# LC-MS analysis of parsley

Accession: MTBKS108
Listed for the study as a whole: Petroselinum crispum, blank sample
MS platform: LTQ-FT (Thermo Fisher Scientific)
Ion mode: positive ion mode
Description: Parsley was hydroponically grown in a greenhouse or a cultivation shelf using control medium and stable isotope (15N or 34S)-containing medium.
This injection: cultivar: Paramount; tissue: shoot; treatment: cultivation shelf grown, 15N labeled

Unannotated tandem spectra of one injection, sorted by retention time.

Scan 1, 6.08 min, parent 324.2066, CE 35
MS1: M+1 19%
m/e;INTENSITY
212.1857;3
268.1717;100

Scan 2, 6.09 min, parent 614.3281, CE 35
m/e;INTENSITY
219.1491;18
330.0467;8
357.1050;21
404.8804;20
471.5087;25
521.3685;17
531.8237;13
550.9134;26
553.4942;100
559.7726;21
567.9759;25
572.1973;50
572.9778;26
579.3754;35
585.6285;10
593.8791;14
595.5152;45
596.6686;9
597.3187;12
600.3423;91
603.5563;36
604.9235;89
610.4036;12

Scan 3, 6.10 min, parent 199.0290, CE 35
m/e;INTENSITY
67.0056;4
69.0278;10
71.0006;3
72.0111;5
78.9749;6
81.0852;9
83.0273;21
84.0393;6
86.0065;4
92.9979;10
95.0721;11
96.0549;3
96.9931;23
100.0744;10
106.9787;16
109.1273;4
111.0015;17
114.0287;6
121.0591;12
124.1331;2
125.0669;3
128.1021;8
135.1602;3
139.0500;2
155.0335;2
156.1525;2
158.0098;100
163.0787;4
170.8627;2
181.1576;10

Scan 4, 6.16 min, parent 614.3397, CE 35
m/e;INTENSITY
261.2072;7
311.2354;18
330.9597;5
358.0452;6
391.3138;17
454.9885;28
554.7551;25
557.7429;4
558.6588;12
567.9666;21
568.8818;17
573.1104;100
578.2610;9
593.5814;42
594.5052;22
595.9864;53
597.4003;36

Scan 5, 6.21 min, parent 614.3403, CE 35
m/e;INTENSITY
226.9845;26
286.8713;7
329.7385;18
380.2140;50
506.5808;13
518.6834;48
542.8512;13
551.7299;35
553.6369;39
554.4338;29
558.9124;27
567.7037;12
571.7312;64
572.8593;18
581.3351;17
584.3620;9
585.9525;71
593.6196;55
596.3038;97
597.0781;100
605.3803;35

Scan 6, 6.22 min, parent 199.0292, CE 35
m/e;INTENSITY
67.0020;5
69.0290;14
69.9882;2
70.9797;4
72.0447;3
79.0277;6
80.9823;16
83.0791;23
84.0360;3
85.1044;3
86.1135;5
93.0178;10
95.0966;11
95.9936;3
97.0160;22
97.9505;4
100.0165;9
107.0048;14
109.0642;3
111.0800;16
114.0499;8
120.9940;14
122.0340;3
125.0788;5
128.1584;8
135.0877;2
138.0933;3
156.0603;2
158.0163;100
163.1710;3
171.0181;3
181.1154;11

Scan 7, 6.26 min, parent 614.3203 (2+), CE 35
m/e;INTENSITY
218.0092;39
282.9871;44
287.1465;31
552.6015;20
554.2209;33
569.9721;15
573.3861;39
582.1066;69
583.2950;15
586.4681;38
591.7297;58
593.9619;44
595.4745;69
596.3226;100
600.1380;14
605.3673;35
624.4066;25
632.8955;84

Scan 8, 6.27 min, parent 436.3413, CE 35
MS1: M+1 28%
m/e;INTENSITY
148.8868;4
278.7891;6
319.7497;2
342.3995;3
390.4295;8
391.0317;100
392.0044;3
400.1817;2
404.1104;3
415.5073;7
416.1223;7
418.2285;10
427.1040;4

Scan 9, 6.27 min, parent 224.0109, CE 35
m/e;INTENSITY
151.9888;4
152.9570;9
166.0430;2
167.1920;5
177.0852;6
179.9832;5
181.9728;4
182.9919;100
194.0731;2
195.0458;5
200.9950;11
205.0482;10
206.1732;18
207.0702;23
208.0743;18
211.8122;2

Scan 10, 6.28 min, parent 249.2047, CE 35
m/e;INTENSITY
101.0074;6
114.8861;23
116.9599;11
132.9990;3
135.0569;3
171.0877;2
173.0752;100
175.1208;8
176.8812;2
187.0997;2
189.1031;5
190.9639;3
193.0263;8
203.0527;12
205.0963;3
208.0032;15
208.8857;3
221.0669;10
228.8250;3
231.0487;37

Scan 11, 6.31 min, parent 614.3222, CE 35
m/e;INTENSITY
311.3697;52
404.0057;5
412.1186;11
462.9694;10
463.9329;25
504.6057;24
535.5550;13
550.0969;9
553.5812;18
554.5706;16
567.4194;6
569.9173;9
577.5818;12
586.2753;12
586.9848;47
590.3077;36
592.2687;20
594.2122;37
595.8129;39
597.1137;100
597.7829;15
598.9630;17
611.2393;21

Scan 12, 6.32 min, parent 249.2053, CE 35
m/e;INTENSITY
100.9258;5
114.9877;33
116.8997;14
132.9340;2
172.9550;100
174.9692;12
175.9463;2
176.9674;3
191.1418;2
192.9164;10
203.1006;16
204.8158;4
206.9517;3
208.0198;9
221.0901;8
231.0661;30

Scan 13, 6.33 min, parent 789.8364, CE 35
m/e;INTENSITY
708.6562;100
730.2276;30
743.0480;23
749.4517;29
750.6720;90
764.7010;49

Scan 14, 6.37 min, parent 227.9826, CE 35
m/e;INTENSITY
186.8888;100

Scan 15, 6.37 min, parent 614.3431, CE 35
m/e;INTENSITY
215.0471;36
281.2332;6
311.0643;10
374.3918;9
437.3679;15
463.2327;12
493.1772;22
521.6439;9
542.9572;24
551.4476;22
552.3062;10
553.1808;64
554.6834;33
567.7990;20
568.7161;7
569.5187;17
571.0978;12
579.3771;55
587.0985;100
589.9202;23
594.6058;38
596.1611;55
597.0129;20
608.7155;18

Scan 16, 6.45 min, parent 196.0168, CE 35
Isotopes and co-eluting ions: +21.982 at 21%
m/e;INTENSITY
138.0160;50
139.1124;10
150.9972;2
151.9153;7
154.8931;100
163.1323;3
168.1076;2
172.9275;2
177.0699;3
178.0973;5

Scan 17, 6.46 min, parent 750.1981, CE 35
m/e;INTENSITY
643.4338;36
702.8081;27
704.3506;17
706.7536;35
708.9030;62
729.5196;100
732.0971;23
742.1324;22

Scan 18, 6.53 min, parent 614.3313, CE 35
m/e;INTENSITY
358.2165;44
383.3671;16
404.2593;17
415.2166;13
521.5741;39
534.7281;50
540.8338;13
541.7750;29
543.4039;89
553.4185;99
554.3445;18
558.4283;27
571.2051;91
582.1074;58
585.8564;26
591.1878;66
595.8815;21
596.5168;49
597.1857;100

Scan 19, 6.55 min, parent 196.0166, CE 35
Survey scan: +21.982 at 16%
m/e;INTENSITY
138.0157;59
139.0713;9
149.0932;3
151.9345;8
154.9433;100
168.0320;2
172.7903;4
177.0925;5
177.9852;8

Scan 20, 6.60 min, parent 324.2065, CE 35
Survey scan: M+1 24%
m/e;INTENSITY
212.1165;3
268.1583;100

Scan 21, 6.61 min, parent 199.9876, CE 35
m/e;INTENSITY
158.8871;100

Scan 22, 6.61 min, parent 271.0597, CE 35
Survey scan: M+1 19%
m/e;INTENSITY
85.0413;2
109.0506;8
119.0020;9
120.9512;7
133.1766;4
141.0061;6
144.9632;24
147.0780;9
152.9516;92
153.9580;5
159.0286;3
163.0630;7
164.9242;6
175.1800;4
183.2222;5
185.2020;3
187.0946;3
193.0985;8
197.0449;2
203.0631;41
210.9873;16
213.1283;6
213.9548;3
215.1533;20
223.1355;3
224.1841;2
225.0963;22
226.7713;5
229.0941;51
230.0732;11
235.1501;3
243.1045;38
247.2423;3
247.9392;5
251.1444;3
253.0754;100

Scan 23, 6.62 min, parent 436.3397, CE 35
m/e;INTENSITY
149.0610;3
260.7692;3
390.9994;100
395.1622;6
410.7560;3
415.3083;2
418.0713;7

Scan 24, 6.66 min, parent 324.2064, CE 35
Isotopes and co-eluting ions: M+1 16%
m/e;INTENSITY
212.1589;3
268.1797;100

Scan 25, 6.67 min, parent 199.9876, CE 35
m/e;INTENSITY
158.8648;100

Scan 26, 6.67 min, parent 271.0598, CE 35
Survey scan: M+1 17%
m/e;INTENSITY
106.9924;2
108.9274;3
110.9944;3
118.9901;6
127.0779;5
131.1542;3
132.9961;3
145.0877;9
147.0493;14
152.9940;100
154.0308;5
158.1045;5
159.1330;3
164.9722;4
177.2283;3
186.9980;4
193.1470;2
194.9612;3
196.9606;8
201.1393;6
203.0761;44
207.1199;6
209.1748;2
211.1107;10
214.0693;5
215.1025;5
225.0845;21
225.8520;4
226.9695;4
229.1396;41
229.9644;19
243.1719;40
247.1301;4
247.8222;5
252.9902;56
263.0674;5

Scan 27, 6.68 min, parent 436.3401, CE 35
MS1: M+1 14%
m/e;INTENSITY
149.0376;2
260.9375;2
278.9731;4
390.4463;16
391.0835;100
394.9932;11
417.9348;3

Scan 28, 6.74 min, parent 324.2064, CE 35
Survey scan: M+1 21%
m/e;INTENSITY
212.1088;3
268.1793;100

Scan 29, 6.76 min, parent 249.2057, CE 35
m/e;INTENSITY
100.9636;7
109.1193;3
114.9022;28
117.0242;13
123.0330;3
163.1958;3
172.9960;100
174.9293;11
189.0283;5
191.1024;3
193.1246;5
203.1721;18
205.0490;4
206.8427;3
207.9241;12
209.1341;5
220.9612;9
231.0870;25

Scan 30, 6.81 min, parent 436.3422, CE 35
m/e;INTENSITY
149.1450;3
390.9677;100
406.4977;3
417.9641;4

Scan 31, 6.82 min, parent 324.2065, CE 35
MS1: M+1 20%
m/e;INTENSITY
212.1483;5
213.1902;3
268.1188;48
269.2310;100
297.1877;5
307.1528;3

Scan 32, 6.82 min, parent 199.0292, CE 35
m/e;INTENSITY
67.0294;4
69.0257;12
71.0204;3
72.0844;6
78.9648;5
80.9152;12
82.9249;31
84.0982;3
85.0190;2
86.0423;6
92.9285;12
94.9718;17
96.0757;3
97.0813;21
97.9198;3
100.0470;8
107.0755;18
109.1000;3
111.0461;16
114.0833;7
121.0650;16
122.0405;2
124.1188;3
125.0789;6
128.1143;6
135.1335;5
139.0663;3
153.1024;3
156.1165;3
157.9063;100
163.1600;5
171.1290;3
180.1192;7
181.0467;11

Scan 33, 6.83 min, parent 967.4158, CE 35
m/e;INTENSITY
328.3606;20
432.0754;31
687.8702;21
921.1714;11
935.2104;100
937.7964;48
940.7165;15
949.6695;11

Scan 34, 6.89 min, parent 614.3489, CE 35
m/e;INTENSITY
217.1556;14
375.1266;11
396.8204;13
448.4742;9
465.8622;16
477.4072;15
508.1590;12
515.8229;18
521.7363;16
553.4664;100
558.6157;10
567.6561;8
577.6412;15
581.9598;66
584.6735;8
586.0151;76
586.7659;25
595.9156;70
597.0966;68
605.4514;13

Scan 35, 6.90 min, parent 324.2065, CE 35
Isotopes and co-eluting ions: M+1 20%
m/e;INTENSITY
213.1519;3
268.1723;47
269.1662;100
297.2061;4
307.1256;2

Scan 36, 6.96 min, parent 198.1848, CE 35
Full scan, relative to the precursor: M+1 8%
m/e;INTENSITY
67.0733;7
69.0217;24
72.1012;8
78.9898;9
81.0165;29
82.9274;49
85.1180;3
86.0530;14
91.0010;3
93.0761;24
95.0331;26
96.1083;4
97.0514;54
99.9357;18
105.1268;2
106.9520;36
108.9900;7
110.0408;4
111.0489;25
114.1087;17
120.9772;28
124.0097;6
125.0538;12
128.1575;13
135.0701;4
139.0645;7
142.0757;6
157.0116;100
163.0840;9
170.0497;3
180.0342;44
181.1257;6

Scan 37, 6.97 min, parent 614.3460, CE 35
m/e;INTENSITY
357.2101;16
462.5253;26
468.0086;32
528.7525;18
533.8364;17
534.7812;88
553.1841;19
562.1500;95
568.0350;43
572.9083;89
573.6236;47
578.8911;16
582.9940;26
586.1821;100
588.4937;14
591.5685;54
595.7497;83
596.7607;40
597.4660;52
599.5789;50
604.8676;58

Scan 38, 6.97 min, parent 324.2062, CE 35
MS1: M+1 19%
m/e;INTENSITY
212.1628;2
268.1536;59
269.1624;100
297.1296;3
307.0479;2

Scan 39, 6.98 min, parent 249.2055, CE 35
m/e;INTENSITY
100.9007;10
114.9125;48
117.0272;11
123.0309;2
136.9846;3
157.0065;2
158.9926;3
160.9748;5
173.1460;100
175.0601;8
193.1254;6
203.1372;16
205.2335;3
207.9880;19
208.8801;5
221.0995;4
225.8043;2
231.1096;26
233.9928;4

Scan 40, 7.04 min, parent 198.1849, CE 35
m/e;INTENSITY
66.9579;14
68.9444;39
69.9097;4
71.0604;11
78.9985;21
81.0310;41
83.0668;67
84.0965;3
85.0337;10
86.0079;11
87.9162;4
91.0549;3
92.9339;39
95.0755;38
96.0130;5
97.0864;68
98.0463;3
100.0847;26
106.9875;52
109.1042;9
111.1356;22
114.1137;19
121.0140;45
124.1412;3
124.9726;10
134.9973;11
142.0882;7
157.0305;100
163.0478;17
176.9552;3
180.0019;28
181.1664;7
